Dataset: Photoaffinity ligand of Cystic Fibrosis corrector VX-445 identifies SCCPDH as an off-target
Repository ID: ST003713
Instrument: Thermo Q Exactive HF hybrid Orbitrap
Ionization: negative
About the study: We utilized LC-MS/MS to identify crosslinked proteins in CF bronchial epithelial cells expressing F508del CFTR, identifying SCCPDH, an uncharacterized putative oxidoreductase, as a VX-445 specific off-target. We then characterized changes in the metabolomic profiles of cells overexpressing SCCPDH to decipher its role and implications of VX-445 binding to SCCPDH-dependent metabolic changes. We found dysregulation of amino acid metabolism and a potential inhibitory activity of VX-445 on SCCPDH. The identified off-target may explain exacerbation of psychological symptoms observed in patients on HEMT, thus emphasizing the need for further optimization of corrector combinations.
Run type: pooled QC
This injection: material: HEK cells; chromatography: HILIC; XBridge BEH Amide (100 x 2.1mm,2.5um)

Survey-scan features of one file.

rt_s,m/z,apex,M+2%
500,134.017,3.1e4,-
500,228.996,2.9e4,-
500,218.033,2.1e4,-
501,89.024,1.8e5,-
501,185.056,4.3e4,-
501,697.105,2.7e4,-
501,93.009,2.5e4,-
501,188.998,2.4e4,-
501,526.120,1.2e5,-
501,120.993,3.3e4,-
501,152.996,3.0e4,-
501,194.988,2.6e4,-
501,707.060,2.1e4,-
501,481.013,2.1e4,-
501,229.083,6.4e4,-
501,308.099,5.9e4,-
501,261.003,3.3e4,-
501,188.981,3.1e4,-
501,118.050,3.0e4,-
501,117.018,2.1e4,-
501,193.035,5.4e4,-
501,347.053,4.6e4,-
501,675.123,3.5e4,-
502,275.089,1.3e5,-
502,414.043,1.2e5,-
502,195.050,9.4e4,-
502,242.052,7.2e4,-
502,518.070,3.7e4,-
502,225.069,3.6e4,-
502,293.082,9.8e4,-
502,146.938,8.0e4,-
502,114.055,4.5e4,-
502,216.099,4.1e4,-
502,715.102,3.6e4,-
502,211.006,3.5e4,-
502,482.031,3.2e4,-
502,229.012,8.9e4,-
502,201.135,2.9e4,-
502,409.067,2.5e4,-
503,174.956,1.3e5,-
503,233.078,6.6e4,-
503,693.120,5.5e4,-
503,445.981,3.7e4,-
503,106.040,5.2e4,-
503,444.033,5.2e4,-
503,466.015,2.9e4,-
504,146.045,1.4e5,-
504,387.115,3.9e4,-
506,229.012,3.0e4,-
506,630.114,2.3e4,-
506,670.093,3.2e4,-
508,236.023,4.6e4,-
508,88.040,4.0e4,-
508,391.016,3.3e4,-
511,146.938,7.7e4,-
511,146.965,2.1e4,-
513,89.024,1.6e5,-
513,194.946,1.1e5,-
515,421.006,7.4e4,-
515,132.867,1.6e5,-
515,404.054,3.2e4,-
517,268.983,3.1e4,-
517,475.990,6.9e4,-
517,444.033,5.9e4,-
517,314.906,1.4e5,-
517,261.073,1.3e5,-
517,280.036,5.8e4,-
517,168.043,1.8e5,-
517,418.039,2.4e4,-
518,132.867,1.6e5,-
518,90.010,5.4e4,-
518,510.859,6.8e4,-
518,573.967,5.6e4,-
518,693.927,2.8e4,-
518,412.882,1.9e5,-
518,390.901,1.2e5,-
518,216.928,9.9e4,-
518,444.820,7.3e4,-
518,138.984,5.6e4,-
518,378.013,3.3e4,-
518,630.819,3.3e4,-
518,346.843,3.0e4,-
519,89.024,1.4e5,-
519,532.842,4.6e4,-
519,259.023,3.5e4,-
519,671.945,2.3e4,-
519,158.925,6.2e4,-
519,542.797,3.5e4,-
519,564.779,3.9e4,-
519,229.012,3.4e4,-
519,608.837,3.1e4,-
519,488.878,2.9e4,-
520,302.052,2.8e4,-
520,188.981,2.3e4,-
520,196.894,4.7e4,-
521,132.867,1.5e5,-
521,320.062,1.1e5,-
521,497.972,2.4e4,-
521,445.017,4.7e4,-
521,434.864,3.6e4,-
521,347.040,1.4e5,-
521,595.949,2.8e4,-
522,198.918,3.0e4,-
523,152.002,3.1e4,-
524,411.021,4.8e4,-
524,466.802,2.2e4,-
524,313.044,1.0e5,-
525,146.938,6.0e4,-
525,275.089,3.7e4,-
527,112.985,2.3e5,-
528,326.989,4.8e4,-
528,229.012,1.3e5,-
529,219.062,3.7e4,-
530,132.867,1.8e5,-
530,152.904,2.3e4,-
533,246.073,5.0e4,-
534,164.956,5.3e4,-
534,426.013,3.9e4,-
534,112.985,2.3e5,-
535,419.108,3.1e4,-
535,321.130,7.7e4,-
536,253.050,2.7e4,-
536,132.867,1.9e5,-
537,106.041,6.9e4,-
537,89.024,1.3e5,-
538,174.956,1.2e5,-
538,174.040,4.2e4,-
538,273.038,4.4e4,-
540,300.049,2.1e5,-
540,132.867,1.9e5,-
540,89.024,1.3e5,-
540,398.026,5.0e4,-
542,405.092,1.5e5,-
545,194.946,1.2e5,-
546,131.082,9.4e4,-
547,89.024,1.4e5,-
547,252.039,4.5e4,-
548,190.928,9.8e4,-
548,271.082,2.5e4,-
548,489.017,2.3e4,-
548,274.021,2.3e4,-
548,131.082,1.6e5,-
548,391.040,2.6e4,-
548,241.092,2.4e4,-
549,93.046,2.9e4,-
549,467.035,2.6e4,-
550,247.057,7.1e4,-
551,229.046,2.3e4,-
551,450.173,5.0e4,-
551,280.104,2.5e4,-
552,231.027,2.6e4,-
555,241.012,1.1e5,-
556,338.989,2.4e4,-
557,322.045,1.2e5,-
558,145.098,2.2e5,-
558,133.014,2.1e5,-
558,420.022,2.8e4,-
558,460.028,3.6e4,-
559,422.088,2.5e4,-
560,336.888,4.2e4,-
560,194.946,1.4e5,-
560,343.000,2.1e4,-
561,106.041,8.1e4,-
561,195.051,1.7e5,-
561,135.029,2.9e4,-
561,291.029,2.3e4,-
562,213.085,2.9e4,-
562,132.867,1.9e5,-
562,134.865,7.1e4,-
563,171.006,9.5e4,-
563,392.013,2.9e4,-
563,225.099,3.6e4,-
564,134.864,1.2e5,-
565,274.042,4.7e4,-
566,132.867,2.1e5,-
567,131.082,4.1e4,-
567,371.015,3.6e4,-
567,136.862,6.0e4,-
568,334.126,3.3e4,-
568,190.928,9.2e4,-
569,357.000,5.4e4,-
571,258.039,1.6e5,-
572,112.985,2.2e5,-
574,132.867,2.2e5,-
576,549.168,3.5e4,-
576,784.153,2.5e4,-
578,348.001,2.2e4,-
579,444.820,2.4e4,-
579,289.033,7.8e4,-
582,132.867,2.3e5,-
583,152.904,2.2e4,-
586,343.091,3.2e4,-
586,132.867,1.9e5,-
587,342.088,1.7e5,-
587,134.047,6.5e4,-
589,132.867,2.0e5,-
589,89.024,1.3e5,-
590,132.867,1.9e5,-
593,132.867,2.1e5,-
593,275.125,1.3e5,-
593,373.102,2.3e4,-
594,174.956,1.9e5,-
596,354.061,8.7e4,-
596,449.153,3.6e4,-
596,261.109,4.8e4,-
597,146.938,7.7e4,-
597,193.926,3.1e4,-
598,73.569,5.6e4,-
598,711.092,3.7e4,-
598,662.605,3.0e4,-
598,760.081,2.1e5,7
598,730.091,4.5e4,-
598,858.058,3.2e4,-
598,192.928,2.2e4,-
598,377.114,1.7e5,-
598,146.923,2.2e4,-
598,782.063,4.6e4,-
598,267.010,2.1e4,-
599,112.937,6.2e4,-
600,149.936,3.2e4,-
601,252.994,2.1e4,-
601,195.051,1.1e5,-
602,884.172,4.0e4,-
602,320.041,2.5e4,-
602,191.019,8.9e4,-
602,134.027,2.4e4,-
602,223.056,1.1e5,-
602,341.019,4.8e4,-
602,320.985,2.1e4,-
603,243.042,7.1e4,-
603,90.010,5.3e4,-
603,132.867,8.7e4,-
603,106.041,6.1e4,-
603,222.063,1.9e5,-
603,133.013,1.2e5,-
603,438.996,2.9e4,-
606,132.867,1.3e5,-
606,89.024,1.3e5,-
606,112.985,2.3e5,-
606,453.018,2.1e4,-
607,174.956,2.2e5,-
609,104.025,3.8e4,-
609,132.867,1.9e5,-
611,132.867,2.0e5,-
611,136.862,5.6e4,-
611,412.882,2.1e4,-
612,533.106,4.0e4,-
614,314.906,3.5e4,-
614,338.067,2.3e4,-
614,132.867,2.0e5,-
615,174.956,2.3e5,-
615,216.928,4.4e4,-
616,558.065,5.9e4,-
617,613.141,2.0e5,5
617,158.978,1.5e5,-
617,132.867,1.9e5,-
617,160.975,5.8e4,-
618,130.983,1.2e5,-
618,160.841,2.4e4,-
618,232.932,2.2e4,-
618,164.944,5.5e4,-
619,162.839,2.8e4,-
619,170.870,2.8e4,-
619,126.880,3.6e4,-
619,180.899,3.0e4,-
619,190.928,1.1e5,-
619,128.877,2.8e4,-
620,392.906,2.9e4,50
620,290.950,2.1e4,-
620,132.981,1.1e5,-
620,210.950,1.0e5,-
620,164.944,8.7e4,-
620,262.930,6.4e4,59
620,291.947,3.0e4,-
620,742.802,2.2e4,-
620,206.972,2.1e4,-
620,304.909,7.4e4,-
620,226.966,5.0e4,-
620,175.968,4.5e4,-
620,180.973,3.3e4,-
621,289.949,1.0e5,-
621,500.920,7.7e4,49
621,86.994,3.2e4,-
621,388.937,9.1e4,-
621,192.939,3.5e4,-
621,98.907,2.6e4,-
621,244.964,2.3e4,-
622,164.944,1.1e5,-
622,278.925,6.1e4,-
622,276.954,4.6e4,-
622,120.954,3.2e4,-
622,148.949,5.2e4,-
622,288.937,4.2e4,-
622,404.496,3.0e4,-
622,389.938,2.7e4,-
622,106.041,7.7e4,-
622,427.499,2.2e4,-
623,89.024,1.1e5,-
623,102.989,7.0e4,-
623,337.520,2.1e4,-
623,336.521,1.3e5,-
623,404.997,2.5e4,-
623,396.489,2.5e4,-
623,506.876,2.2e4,-
623,210.950,1.3e5,-
623,275.957,6.4e4,-
623,136.939,5.9e4,14
623,392.896,3.5e4,-
623,362.507,2.6e4,-
623,618.061,2.6e4,-
623,194.927,2.4e4,-
623,370.508,5.6e4,-
623,262.912,2.3e4,-
624,98.956,1.6e5,-
624,788.031,4.8e4,34
624,393.511,4.6e4,-
624,97.959,3.4e4,-
624,704.043,3.1e4,-
624,151.521,2.2e4,-
624,210.940,1.3e5,-
624,617.060,8.8e4,-
624,116.928,3.5e4,-
624,120.944,2.7e4,-
624,174.956,2.2e5,-
624,278.915,1.2e5,26
624,112.985,1.7e5,-
624,194.927,4.1e4,-
624,262.902,2.9e4,-
624,609.084,2.7e4,-
624,677.029,2.1e4,-
625,430.476,2.5e4,-
625,726.012,2.4e4,-
625,628.057,2.1e4,-
625,136.862,2.2e4,-
626,106.041,8.1e4,-
626,194.927,3.9e4,-
626,78.959,2.1e5,-
626,98.956,1.6e5,-
626,132.867,1.4e5,-
627,174.955,2.2e5,-
628,248.078,2.5e4,-
629,130.983,2.0e5,-
629,78.959,2.0e5,-
629,194.927,2.9e4,-
630,89.024,9.9e4,-
632,194.937,3.0e4,-
633,132.867,2.1e5,-
633,190.928,8.0e4,-
633,89.024,9.3e4,-
633,132.867,2.2e5,-
634,78.959,2.1e5,-
634,160.976,5.2e4,-
634,146.938,6.0e4,-
635,132.867,2.3e5,-
635,259.023,8.7e4,-
637,112.985,2.1e5,-
638,78.959,2.2e5,-
640,112.985,2.1e5,-
640,146.938,6.2e4,-
640,89.024,1.0e5,-
641,112.985,2.2e5,-
642,158.978,1.6e5,-
642,133.014,3.2e4,-
642,112.985,2.0e5,-
643,90.010,5.0e4,-
643,195.051,2.8e4,-
644,685.009,2.7e4,-
644,587.031,3.4e4,-
645,96.960,1.6e5,-
646,231.932,5.4e4,-
646,112.985,2.2e5,-
646,146.938,6.3e4,-
647,191.019,4.8e4,-
647,89.024,1.0e5,-
648,425.081,2.1e4,-
649,78.959,2.3e5,-
651,112.985,2.1e5,-
652,89.024,9.7e4,-
652,146.938,6.7e4,-
653,314.906,2.4e4,-
653,158.978,9.8e4,-
653,132.867,2.3e5,-
653,176.935,3.1e4,-
654,164.956,3.4e4,-
655,78.959,2.1e5,-
655,190.928,9.5e4,-
655,216.928,3.9e4,-
655,194.946,5.6e4,-
655,588.076,8.2e4,-
656,96.960,8.5e4,-
656,196.894,2.4e4,-
656,112.985,2.2e5,-
657,146.938,6.6e4,-
657,89.024,1.0e5,-
659,107.025,4.5e4,-
660,89.024,1.0e5,-
660,158.978,8.3e4,-
661,78.959,2.1e5,-
661,146.965,2.7e4,-
662,611.146,6.5e4,-
